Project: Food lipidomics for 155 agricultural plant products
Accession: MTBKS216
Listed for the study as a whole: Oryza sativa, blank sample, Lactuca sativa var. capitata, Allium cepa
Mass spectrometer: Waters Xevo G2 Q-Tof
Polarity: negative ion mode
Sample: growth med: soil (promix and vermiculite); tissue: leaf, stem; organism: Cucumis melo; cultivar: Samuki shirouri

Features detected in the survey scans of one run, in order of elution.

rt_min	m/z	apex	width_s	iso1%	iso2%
0.05	210.949	2.6e2	1	-	-
0.06	125.875	3.6e2	2	-	-
0.06	121.044	2.1e2	2	-	-
0.07	180.841	5.8e2	7	-	-
0.07	261.893	5.2e2	4	-	-
0.07	255.821	5.2e2	4	-	-
0.07	127.874	2.1e2	3	-	-
0.07	136.051	1.9e2	1	-	-
0.08	143.868	2.5e2	2	-	-
0.08	130.042	2.2e2	2	-	-
0.08	141.868	2.2e2	2	-	-
0.09	197.809	6.6e2	2	-	-
0.09	220.847	2.6e2	3	-	-
0.09	263.895	2.5e2	2	-	-
0.09	137.010	2.5e2	5	-	-
0.09	148.054	2.3e2	3	-	-
0.10	160.840	3.3e2	3	-	-
0.10	320.720	3.0e2	2	-	-
0.10	322.709	2.5e2	2	-	-
0.11	136.053	2.7e2	2	-	-
0.11	206.965	2.6e2	1	-	-
0.11	257.822	5.6e2	7	-	-
0.11	195.811	5.3e2	3	-	-
0.11	210.950	3.6e2	4	-	-
0.11	187.862	2.7e2	5	-	-
0.11	144.924	2.3e2	1	-	-
0.11	132.866	2.2e2	1	-	-
0.14	222.834	2.7e2	1	-	-
0.14	134.037	2.6e2	5	-	-
0.15	125.872	3.2e2	4	-	-
0.15	243.896	2.9e2	2	-	-
0.16	263.892	2.8e2	2	-	-
0.16	305.935	2.6e2	4	-	-
0.17	256.956	2.7e2	2	-	-
0.18	195.811	6.8e2	3	-	-
0.18	221.842	5.9e2	3	-	-
0.18	199.802	3.9e2	2	-	-
0.18	144.880	2.4e2	1	-	-
0.18	106.042	2.0e2	3	-	-
0.19	168.887	3.7e2	1	-	-
0.19	148.049	3.9e2	2	-	-
0.19	255.820	3.7e2	2	-	-
0.19	127.051	2.4e2	3	-	-
0.19	297.879	2.0e2	1	-	-
0.19	112.998	2.0e2	1	-	-
0.20	100.936	3.5e2	5	-	-
0.20	261.891	2.8e2	2	-	-
0.20	101.936	2.2e2	2	-	-
0.20	206.971	4.0e2	2	-	-
0.20	189.860	2.5e2	2	-	-
0.21	157.053	2.1e2	1	-	-
0.22	180.842	4.8e2	2	-	-
0.22	106.041	2.2e2	11	-	-
0.23	665.175	5.1e2	7	-	-
0.24	661.144	7.1e2	7	-	-
0.27	133.030	5.4e2	8	-	-
0.27	501.103	5.3e2	9	-	-
0.27	221.043	3.7e2	8	-	-
0.27	550.234	3.6e2	7	-	-
0.30	548.169	4.6e2	9	-	-
0.30	340.080	3.0e2	10	-	-
0.35	404.091	4.4e2	5	-	-
0.35	610.213	4.0e2	5	-	-
0.35	136.052	3.2e2	10	-	-
0.37	441.005	2.3e2	2	-	-
0.38	465.953	6.2e2	3	-	-
0.38	467.954	5.0e2	2	-	-
0.39	219.845	5.2e2	2	-	-
0.39	221.844	2.3e2	2	-	-
0.39	187.860	2.3e2	1	-	-
0.40	564.234	2.5e2	2	-	-
0.41	190.928	5.7e2	3	-	-
0.41	162.984	2.7e2	1	-	-
0.42	102.949	6.9e2	2	-	-
0.42	132.868	4.8e2	3	-	-
0.42	109.042	6.6e2	2	-	-
0.42	116.964	2.6e2	1	-	-
0.42	214.883	2.6e2	3	-	-
0.42	504.122	2.3e2	2	-	-
0.43	141.870	2.2e2	4	-	-
0.43	134.988	2.0e2	2	-	-
0.43	322.713	3.9e2	4	-	-
0.44	137.011	2.5e2	5	-	-
0.44	210.950	3.5e2	3	-	-
0.45	125.874	2.5e2	2	-	-
0.45	143.867	2.3e2	1	-	-
0.45	134.034	2.1e2	3	-	-
0.45	187.861	6.2e2	3	-	-
0.45	342.092	4.9e2	3	-	-
0.46	214.879	3.5e2	2	-	-
0.47	107.028	2.2e2	5	-	-
0.47	109.041	5.3e2	5	-	-
0.48	322.718	4.5e2	2	-	-
0.48	121.039	2.6e2	3	-	-
0.48	107.024	2.6e2	2	-	-
0.48	122.035	2.3e2	2	-	-
0.49	465.956	3.2e2	4	-	-
0.49	144.881	2.2e2	4	-	-
0.50	297.867	2.3e2	3	-	-
0.50	121.044	4.1e2	2	-	-
